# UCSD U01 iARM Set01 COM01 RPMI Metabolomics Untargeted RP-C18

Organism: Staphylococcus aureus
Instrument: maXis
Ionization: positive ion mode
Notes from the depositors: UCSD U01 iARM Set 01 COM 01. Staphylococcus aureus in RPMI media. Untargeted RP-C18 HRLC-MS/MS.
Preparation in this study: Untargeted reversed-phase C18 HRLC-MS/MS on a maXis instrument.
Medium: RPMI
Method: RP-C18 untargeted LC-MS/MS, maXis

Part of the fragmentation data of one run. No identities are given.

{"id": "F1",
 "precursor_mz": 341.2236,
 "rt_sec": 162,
 "productMz": [70.0721, 84.0872, 86.1030, 110.0763, 120.0865, 129.1080, 130.0921, 136.0816, 147.1183, 226.1608, 235.0881, 244.1710, 245.1737, 341.2238],
 "rel": [27, 21, 10, 15, 18, 32, 22, 19, 45, 18, 14, 100, 10, 22]}

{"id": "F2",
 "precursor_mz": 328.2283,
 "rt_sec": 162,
 "productMz": [70.0724, 72.0876, 84.0874, 86.1028, 87.1058, 116.0763, 129.1078, 147.1185, 185.1703, 186.1724, 187.1506, 213.1648, 229.1600, 244.1714],
 "rel": [16, 29, 4, 100, 4, 96, 7, 5, 91, 6, 5, 7, 8, 12]}

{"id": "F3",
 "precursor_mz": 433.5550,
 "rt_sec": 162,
 "productMz": [70.0717, 101.0769, 110.0773, 217.1235, 221.1092, 266.1314, 278.1483, 285.1072, 310.1482, 332.6589, 349.1663, 363.1832, 388.1748, 413.1662],
 "rel": [59, 44, 100, 66, 62, 33, 35, 67, 59, 37, 33, 35, 71, 59]}

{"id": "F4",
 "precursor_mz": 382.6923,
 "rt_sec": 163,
 "productMz": [70.0722, 84.0511, 102.0613, 129.1082, 130.0922, 147.1186, 167.0874, 178.0558, 185.0977, 195.0822, 196.0665, 217.1392, 244.1715, 264.1403],
 "rel": [31, 17, 17, 20, 19, 39, 52, 23, 17, 41, 36, 40, 100, 18]}

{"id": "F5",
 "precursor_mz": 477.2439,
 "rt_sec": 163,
 "productMz": [70.0722, 124.0453, 150.0608, 151.0683, 152.0717, 157.1030, 167.0877, 168.0713, 185.0979, 214.0591, 229.1604, 230.1636, 249.0962, 312.1977],
 "rel": [10, 6, 34, 41, 4, 38, 5, 24, 7, 26, 100, 15, 20, 4]}

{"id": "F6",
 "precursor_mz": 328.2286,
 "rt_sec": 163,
 "productMz": [70.0720, 72.0879, 86.1029, 87.1064, 110.0779, 116.0765, 117.0795, 129.1079, 185.1706, 186.1744, 213.1653, 229.1606, 244.1700],
 "rel": [13, 30, 97, 5, 4, 100, 4, 5, 94, 7, 8, 8, 7]}

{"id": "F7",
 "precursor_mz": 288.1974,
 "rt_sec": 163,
 "productMz": [69.0768, 72.0878, 86.1029, 87.1065, 118.0922, 129.1081, 130.0707, 143.1242, 157.1030, 171.1186, 175.1137],
 "rel": [6, 8, 100, 5, 25, 31, 6, 12, 3, 5, 20]}

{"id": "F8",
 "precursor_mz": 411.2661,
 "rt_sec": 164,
 "productMz": [70.0727, 72.0878, 110.0771, 116.0768, 129.1079, 171.1551, 213.1291, 214.1320],
 "rel": [13, 6, 4, 19, 5, 11, 100, 13]}

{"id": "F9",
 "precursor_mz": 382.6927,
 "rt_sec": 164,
 "productMz": [70.0724, 84.0510, 102.0611, 129.1082, 130.0923, 147.1186, 167.0875, 178.0557, 185.0981, 195.0822, 196.0665, 217.1394, 244.1714, 264.1401],
 "rel": [30, 17, 18, 20, 21, 42, 54, 26, 18, 43, 38, 39, 100, 20]}

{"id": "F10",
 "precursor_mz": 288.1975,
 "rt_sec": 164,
 "productMz": [69.0773, 72.0877, 86.1029, 87.1061, 118.0923, 129.1082, 130.0708, 143.1237, 157.1035, 171.1183, 175.1135],
 "rel": [6, 8, 100, 5, 25, 31, 6, 10, 3, 5, 18]}

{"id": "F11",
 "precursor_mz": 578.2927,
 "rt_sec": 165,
 "productMz": [185.0980, 203.1084, 217.1252, 229.1605, 230.1635, 259.0804, 268.1362, 312.1978, 314.1771, 332.1340, 350.1444, 376.1965, 428.2203, 514.2943],
 "rel": [27, 16, 29, 100, 16, 17, 15, 22, 37, 24, 24, 33, 17, 23]}

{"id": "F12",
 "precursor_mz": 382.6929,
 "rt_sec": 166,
 "productMz": [70.0723, 102.0613, 129.1083, 130.0924, 147.1188, 167.0877, 178.0558, 183.1552, 185.0980, 195.0824, 196.0665, 217.1394, 244.1717, 264.1403],
 "rel": [34, 18, 20, 20, 40, 54, 24, 19, 19, 43, 36, 39, 100, 18]}

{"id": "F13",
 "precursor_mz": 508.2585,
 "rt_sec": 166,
 "productMz": [86.1030, 110.0774, 111.0800, 156.0830, 166.0673, 209.1092, 227.1199, 228.1226, 391.2155, 392.2184, 419.2108, 420.2139, 437.2188, 508.2590],
 "rel": [9, 100, 7, 5, 4, 10, 59, 8, 33, 9, 21, 6, 6, 58]}

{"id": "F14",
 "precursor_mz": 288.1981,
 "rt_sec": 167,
 "productMz": [69.0773, 72.0879, 86.1031, 87.1064, 118.0923, 129.1083, 143.1243, 171.1184, 175.1139],
 "rel": [5, 8, 100, 5, 25, 28, 6, 5, 17]}

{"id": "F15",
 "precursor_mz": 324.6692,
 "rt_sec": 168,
 "productMz": [70.0724, 72.0881, 84.0882, 86.1028, 116.0766, 129.1087, 130.0712, 136.0818, 138.0607, 159.0978, 183.1548, 185.1712, 188.0768, 302.1562],
 "rel": [85, 26, 40, 98, 100, 65, 54, 68, 37, 48, 68, 53, 57, 48]}

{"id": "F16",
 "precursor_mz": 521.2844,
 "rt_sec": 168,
 "productMz": [70.0725, 72.0881, 102.0615, 129.1084, 201.1297, 217.1245, 229.1248, 231.1036, 245.1193, 246.1220, 259.0987, 314.1773, 358.1680, 443.2206],
 "rel": [11, 12, 11, 51, 43, 18, 29, 10, 100, 13, 15, 22, 11, 15]}

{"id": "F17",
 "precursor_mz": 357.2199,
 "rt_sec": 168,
 "productMz": [70.0723, 84.0510, 84.0875, 86.1033, 115.0926, 129.1084, 130.0560, 148.0665, 181.1396, 183.1554, 198.1303, 210.1665, 226.1248, 228.1769],
 "rel": [18, 39, 35, 29, 40, 100, 27, 32, 16, 17, 30, 16, 68, 17]}

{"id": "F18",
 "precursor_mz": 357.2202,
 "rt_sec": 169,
 "productMz": [70.0726, 84.0511, 84.0875, 86.1032, 115.0927, 129.1084, 130.0559, 148.0664, 181.1397, 183.1553, 198.1302, 210.1660, 226.1250, 228.1768],
 "rel": [18, 40, 35, 29, 40, 100, 26, 32, 17, 18, 29, 17, 73, 16]}

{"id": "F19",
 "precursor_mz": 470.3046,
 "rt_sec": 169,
 "productMz": [70.0723, 86.1032, 130.0560, 147.0826, 155.0876, 169.1397, 183.1554, 184.1584, 197.1344, 211.1503, 260.1669, 357.2198, 358.2232, 470.3051],
 "rel": [18, 15, 15, 59, 22, 33, 100, 14, 13, 65, 31, 50, 12, 22]}

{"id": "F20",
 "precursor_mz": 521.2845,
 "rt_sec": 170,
 "productMz": [70.0725, 84.0871, 86.1030, 102.0611, 110.0776, 129.1086, 183.1557, 201.1298, 215.1449, 217.1245, 227.1181, 229.1252, 245.1191, 314.1774],
 "rel": [30, 19, 29, 19, 42, 80, 24, 37, 21, 100, 21, 28, 80, 80]}

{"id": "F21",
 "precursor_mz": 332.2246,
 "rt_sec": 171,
 "productMz": [72.0883, 74.0670, 86.1032, 118.0925, 129.1081, 142.1292, 152.1124, 155.1238, 173.1347, 183.1184, 187.1503, 201.1297, 215.1453, 219.1401],
 "rel": [6, 22, 100, 30, 8, 33, 9, 11, 41, 7, 47, 21, 11, 85]}

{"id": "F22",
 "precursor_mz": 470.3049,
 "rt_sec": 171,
 "productMz": [70.0726, 86.1031, 130.0562, 147.0828, 155.0880, 169.1398, 183.1555, 184.1586, 197.1351, 211.1503, 260.1674, 302.1779, 357.2198, 470.3045],
 "rel": [23, 19, 15, 55, 30, 49, 100, 13, 17, 65, 29, 15, 47, 23]}

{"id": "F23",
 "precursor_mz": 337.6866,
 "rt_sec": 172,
 "productMz": [70.0723, 72.0880, 84.0508, 130.0561, 136.0819, 143.1243, 147.0827, 171.1193, 227.1088, 233.1351, 234.1382, 244.1355, 245.1383, 261.1302],
 "rel": [47, 26, 11, 54, 46, 85, 82, 12, 26, 61, 10, 100, 11, 16]}

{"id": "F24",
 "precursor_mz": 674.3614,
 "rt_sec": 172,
 "productMz": [70.0726, 147.0829, 171.1192, 227.1092, 233.1351, 244.1360, 245.1387, 261.1303, 268.1724, 407.2005, 504.2542, 505.2572],
 "rel": [3, 11, 3, 4, 14, 100, 14, 9, 6, 6, 22, 7]}

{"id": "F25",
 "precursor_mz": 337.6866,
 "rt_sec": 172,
 "productMz": [70.0725, 72.0881, 84.0512, 130.0563, 136.0820, 143.1244, 147.0829, 171.1191, 227.1091, 233.1351, 234.1385, 244.1360, 245.1389, 261.1306],
 "rel": [50, 27, 11, 53, 50, 88, 78, 11, 27, 62, 7, 100, 11, 17]}

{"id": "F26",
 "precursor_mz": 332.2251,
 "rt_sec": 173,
 "productMz": [72.0878, 74.0672, 86.1033, 118.0927, 142.1290, 152.1139, 155.1246, 173.1346, 183.1197, 187.1508, 201.1300, 215.1462, 219.1403, 220.1440],
 "rel": [7, 22, 100, 29, 30, 9, 9, 37, 6, 42, 19, 11, 72, 5]}

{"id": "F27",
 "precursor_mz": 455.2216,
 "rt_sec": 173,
 "productMz": [70.0725, 84.0515, 110.0776, 155.0985, 169.1400, 183.1184, 215.1455, 216.1488, 226.1250, 266.1319, 305.1424, 323.1531, 408.2432, 436.2388],
 "rel": [22, 12, 29, 17, 12, 9, 100, 13, 11, 26, 10, 22, 16, 36]}

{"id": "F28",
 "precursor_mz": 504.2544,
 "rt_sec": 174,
 "productMz": [70.0722, 86.1036, 102.0618, 110.0776, 130.0568, 147.0833, 188.0803, 197.1356, 227.1185, 233.1028, 233.1366, 244.1359, 245.1232, 391.2191],
 "rel": [20, 25, 20, 53, 18, 38, 23, 25, 32, 31, 24, 100, 24, 19]}

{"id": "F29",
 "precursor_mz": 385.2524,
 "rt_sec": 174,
 "productMz": [70.0726, 86.1035, 127.0932, 143.1244, 155.0882, 156.0915, 169.1402, 171.1193, 215.1459, 216.1490, 226.1619, 255.1416, 272.1676, 273.1709],
 "rel": [16, 7, 37, 4, 40, 3, 7, 4, 100, 11, 3, 4, 26, 3]}

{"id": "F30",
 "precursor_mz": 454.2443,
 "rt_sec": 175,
 "productMz": [70.0728, 84.0517, 110.0780, 155.0950, 169.1403, 183.1190, 215.1457, 226.1255, 229.1255, 266.1311, 305.1420, 323.1535, 408.2445, 436.2390],
 "rel": [44, 31, 80, 48, 65, 34, 74, 30, 29, 70, 29, 68, 45, 100]}

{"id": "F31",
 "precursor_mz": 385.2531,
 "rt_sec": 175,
 "productMz": [70.0727, 86.1035, 127.0933, 128.0962, 143.1246, 155.0885, 156.0915, 169.1405, 171.1197, 215.1463, 216.1492, 255.1417, 272.1683, 273.1714],
 "rel": [19, 9, 41, 3, 4, 41, 3, 7, 4, 100, 11, 4, 24, 3]}

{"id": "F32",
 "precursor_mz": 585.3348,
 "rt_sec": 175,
 "productMz": [131.1246, 197.1356, 198.1319, 199.1149, 226.1260, 227.1104, 229.1256, 242.1573, 325.1951, 339.2105, 344.1901, 345.1932, 486.2663, 585.3354],
 "rel": [19, 22, 15, 30, 64, 48, 20, 18, 21, 20, 100, 21, 45, 43]}

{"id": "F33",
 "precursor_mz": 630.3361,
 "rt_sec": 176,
 "productMz": [129.1091, 147.0832, 215.1464, 227.1100, 240.1417, 244.1365, 245.1389, 272.1674, 369.2003, 385.2532, 387.2117, 391.2063, 484.2648, 630.3364],
 "rel": [6, 16, 11, 6, 8, 100, 16, 4, 7, 5, 8, 11, 4, 29]}

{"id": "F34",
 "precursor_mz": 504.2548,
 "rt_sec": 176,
 "productMz": [86.1035, 102.0623, 104.0597, 110.0780, 129.1095, 148.0670, 188.0814, 197.1356, 215.1467, 227.1200, 233.1032, 241.0898, 244.1376, 259.1005],
 "rel": [70, 60, 50, 89, 51, 45, 60, 100, 50, 64, 77, 50, 46, 44]}

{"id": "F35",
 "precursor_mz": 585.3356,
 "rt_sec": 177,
 "productMz": [86.1036, 131.1247, 197.1355, 199.1151, 226.1261, 227.1102, 229.1255, 242.1576, 325.1951, 339.2110, 344.1902, 345.1931, 486.2660, 585.3358],
 "rel": [13, 19, 15, 31, 43, 48, 22, 17, 12, 12, 100, 20, 26, 24]}

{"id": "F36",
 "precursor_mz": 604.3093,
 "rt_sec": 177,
 "productMz": [136.0825, 169.1406, 197.1357, 227.1100, 233.1360, 261.1311, 262.1343, 326.1794, 360.2006, 441.2442, 461.2492, 489.2446, 490.2477, 604.3096],
 "rel": [52, 49, 57, 75, 63, 100, 19, 91, 45, 35, 19, 89, 29, 82]}

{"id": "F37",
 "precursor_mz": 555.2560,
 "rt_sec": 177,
 "productMz": [70.0727, 120.0875, 136.0825, 147.0833, 183.1563, 211.1514, 227.1101, 244.1367, 245.1209, 246.1239, 283.1519, 284.1551, 553.3458],
 "rel": [7, 17, 24, 5, 4, 8, 3, 30, 100, 14, 13, 3, 4]}

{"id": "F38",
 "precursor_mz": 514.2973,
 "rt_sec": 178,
 "productMz": [70.0728, 110.0778, 132.1094, 155.0886, 169.1405, 187.0790, 197.1357, 243.1416, 254.1576, 256.1363, 284.1316, 415.2279, 416.2301, 514.2983],
 "rel": [33, 17, 17, 72, 70, 24, 64, 36, 18, 17, 89, 100, 26, 41]}

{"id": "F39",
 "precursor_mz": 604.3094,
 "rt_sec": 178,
 "productMz": [116.0775, 136.0825, 169.1407, 197.1357, 227.1102, 233.1360, 261.1312, 262.1344, 326.1797, 360.2008, 441.2445, 489.2450, 490.2481, 604.3102],
 "rel": [18, 52, 56, 59, 76, 66, 100, 18, 88, 41, 31, 80, 26, 71]}

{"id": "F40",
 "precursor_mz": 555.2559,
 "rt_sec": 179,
 "productMz": [70.0727, 120.0877, 136.0827, 244.1371, 245.1210, 246.1242, 283.1523],
 "rel": [7, 18, 25, 11, 100, 14, 13]}

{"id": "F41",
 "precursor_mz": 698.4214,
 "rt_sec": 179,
 "productMz": [171.1200, 183.1562, 211.1516, 215.1469, 217.1259, 268.1732, 294.1893, 312.2001, 313.2030, 318.1745, 383.2384, 482.3079, 528.3140, 529.3165],
 "rel": [10, 36, 47, 8, 62, 24, 18, 100, 17, 43, 15, 25, 54, 17]}

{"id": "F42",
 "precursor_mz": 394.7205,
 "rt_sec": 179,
 "productMz": [70.0728, 84.0515, 86.1034, 102.0617, 110.0777, 112.0940, 132.1089, 197.1357, 229.1621, 241.1364, 258.1631, 269.1320, 286.1593, 371.2487],
 "rel": [37, 49, 64, 46, 26, 37, 37, 30, 56, 100, 50, 39, 81, 67]}

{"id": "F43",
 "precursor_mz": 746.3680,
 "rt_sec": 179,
 "productMz": [217.1409, 218.1442, 226.1625, 244.1732, 245.1763, 259.0824, 292.1375, 356.1363, 475.2115, 488.2973, 682.3691, 683.3721, 684.3756, 746.3687],
 "rel": [32, 5, 9, 57, 7, 11, 5, 7, 8, 12, 50, 21, 5, 100]}

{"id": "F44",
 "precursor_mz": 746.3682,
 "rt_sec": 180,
 "productMz": [147.1196, 217.1410, 218.1441, 226.1626, 244.1733, 245.1764, 259.0825, 292.1372, 356.1362, 475.2110, 488.2969, 682.3695, 683.3729, 746.3690],
 "rel": [5, 37, 5, 10, 63, 8, 13, 5, 7, 9, 12, 52, 21, 100]}

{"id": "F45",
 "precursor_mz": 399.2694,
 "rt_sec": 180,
 "productMz": [70.0729, 72.0885, 86.1040, 110.0779, 139.0933, 143.1251, 171.1198, 183.1564, 215.1463, 229.1621, 230.1657],
 "rel": [23, 5, 5, 3, 6, 22, 3, 8, 4, 100, 13]}

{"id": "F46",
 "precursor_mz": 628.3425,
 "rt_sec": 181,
 "productMz": [155.0887, 186.1310, 187.0784, 214.1262, 243.1416, 244.1392, 256.1369, 284.1319, 285.1345, 302.1431, 318.1749, 397.2177, 415.2285, 416.2314],
 "rel": [21, 21, 8, 6, 14, 7, 7, 44, 7, 7, 6, 5, 100, 25]}

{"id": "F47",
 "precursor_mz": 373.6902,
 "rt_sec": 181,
 "productMz": [70.0728, 104.0597, 120.0874, 129.1093, 130.0932, 147.1199, 167.0885, 185.0991, 195.0836, 217.1409, 226.1625, 233.1028, 244.1732, 245.1762],
 "rel": [22, 11, 15, 18, 19, 41, 95, 39, 10, 34, 14, 16, 100, 11]}

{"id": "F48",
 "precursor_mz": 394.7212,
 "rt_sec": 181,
 "productMz": [70.0730, 84.0878, 86.1034, 110.0781, 120.0878, 129.1091, 139.0934, 143.1243, 183.1203, 209.1466, 215.1467, 229.1618, 237.1417, 332.2166],
 "rel": [100, 33, 60, 78, 55, 66, 49, 33, 35, 61, 45, 83, 40, 36]}

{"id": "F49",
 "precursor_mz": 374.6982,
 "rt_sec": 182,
 "productMz": [70.0730, 104.0598, 120.0876, 122.0668, 129.1093, 130.0932, 147.1201, 167.0888, 185.0994, 217.1413, 226.1628, 233.1034, 244.1736, 245.1764],
 "rel": [23, 12, 14, 10, 18, 20, 41, 92, 44, 32, 13, 18, 100, 14]}

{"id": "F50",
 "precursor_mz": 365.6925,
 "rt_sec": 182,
 "productMz": [70.0726, 84.0521, 84.0877, 86.1048, 110.0790, 116.0782, 120.0888, 129.1095, 130.0928, 147.1198, 167.0887, 217.1425, 244.1734, 245.1352],
 "rel": [56, 11, 19, 16, 35, 17, 35, 50, 19, 37, 100, 26, 100, 12]}

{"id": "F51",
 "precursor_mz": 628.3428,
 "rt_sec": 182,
 "productMz": [155.0890, 186.1313, 187.0786, 197.1360, 243.1419, 244.1392, 256.1373, 261.1527, 284.1325, 285.1360, 302.1444, 318.1748, 415.2287, 416.2323],
 "rel": [23, 22, 8, 6, 16, 8, 7, 6, 47, 8, 7, 7, 100, 25]}

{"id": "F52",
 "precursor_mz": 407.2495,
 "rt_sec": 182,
 "productMz": [70.0729, 86.1036, 110.0778, 129.1096, 147.1201, 153.1094, 169.1403, 181.1046, 197.1361, 215.1467, 243.1422, 262.1476, 298.1852, 359.2018],
 "rel": [26, 40, 14, 19, 17, 86, 48, 31, 35, 100, 16, 39, 42, 38]}

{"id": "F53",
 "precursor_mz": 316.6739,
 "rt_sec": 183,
 "productMz": [70.0728, 84.0879, 86.1036, 98.1036, 112.1189, 129.1087, 141.1458, 155.1253, 156.1279, 169.1411, 188.0776, 197.1359, 201.1309, 302.1594],
 "rel": [9, 5, 10, 15, 33, 10, 9, 100, 8, 15, 7, 6, 56, 5]}

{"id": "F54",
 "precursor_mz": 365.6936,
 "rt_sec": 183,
 "productMz": [70.0727, 84.0887, 86.1042, 110.0791, 120.0875, 129.1091, 130.0931, 147.1204, 167.0892, 168.0951, 217.1418, 226.1651, 244.1737, 253.1367],
 "rel": [48, 30, 27, 44, 30, 57, 23, 44, 100, 15, 36, 15, 91, 35]}

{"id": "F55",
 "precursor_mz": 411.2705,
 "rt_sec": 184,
 "productMz": [70.0730, 98.1037, 112.1193, 141.1460, 153.1100, 154.1125, 169.1412, 170.1443, 181.1050, 197.1363, 215.1471, 216.1504, 298.1854, 299.1880],
 "rel": [13, 7, 13, 15, 100, 10, 53, 6, 29, 40, 80, 11, 49, 8]}

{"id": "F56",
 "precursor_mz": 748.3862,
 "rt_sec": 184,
 "productMz": [217.1415, 226.1635, 233.1038, 244.1740, 245.1362, 245.1770, 261.0991, 358.1527, 472.2520, 488.2990, 489.3016, 682.3721, 746.3712, 748.3861],
 "rel": [27, 11, 12, 100, 12, 13, 21, 12, 17, 37, 10, 10, 21, 79]}

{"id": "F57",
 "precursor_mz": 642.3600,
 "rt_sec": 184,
 "productMz": [70.0731, 115.0936, 198.1315, 226.1268, 227.1294, 258.1169, 355.1711, 356.1730, 357.1864, 375.1976, 455.2258, 472.2518, 473.2550, 525.2789],
 "rel": [8, 11, 21, 80, 11, 7, 40, 9, 14, 9, 16, 100, 28, 6]}

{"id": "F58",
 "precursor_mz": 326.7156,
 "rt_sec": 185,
 "productMz": [70.0732, 72.0886, 84.0521, 86.1040, 130.0573, 147.0843, 169.1417, 183.1576, 185.1731, 197.1370, 211.1528, 213.1682, 227.1114, 244.1384],
 "rel": [64, 31, 11, 41, 56, 83, 74, 14, 62, 17, 12, 31, 30, 100]}

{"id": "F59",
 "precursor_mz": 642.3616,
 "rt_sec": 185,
 "productMz": [70.0734, 115.0942, 198.1319, 226.1274, 227.1295, 244.1380, 355.1718, 356.1736, 357.1867, 375.1983, 415.2301, 455.2266, 472.2533, 473.2563],
 "rel": [11, 14, 24, 87, 11, 32, 42, 8, 15, 10, 8, 17, 100, 28]}

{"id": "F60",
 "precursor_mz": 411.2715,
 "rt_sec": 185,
 "productMz": [70.0730, 98.1045, 112.1194, 141.1466, 153.1099, 154.1127, 169.1413, 170.1444, 181.1050, 197.1370, 215.1475, 216.1504, 298.1859, 299.1893],
 "rel": [17, 8, 13, 15, 100, 11, 57, 7, 28, 38, 75, 9, 47, 8]}
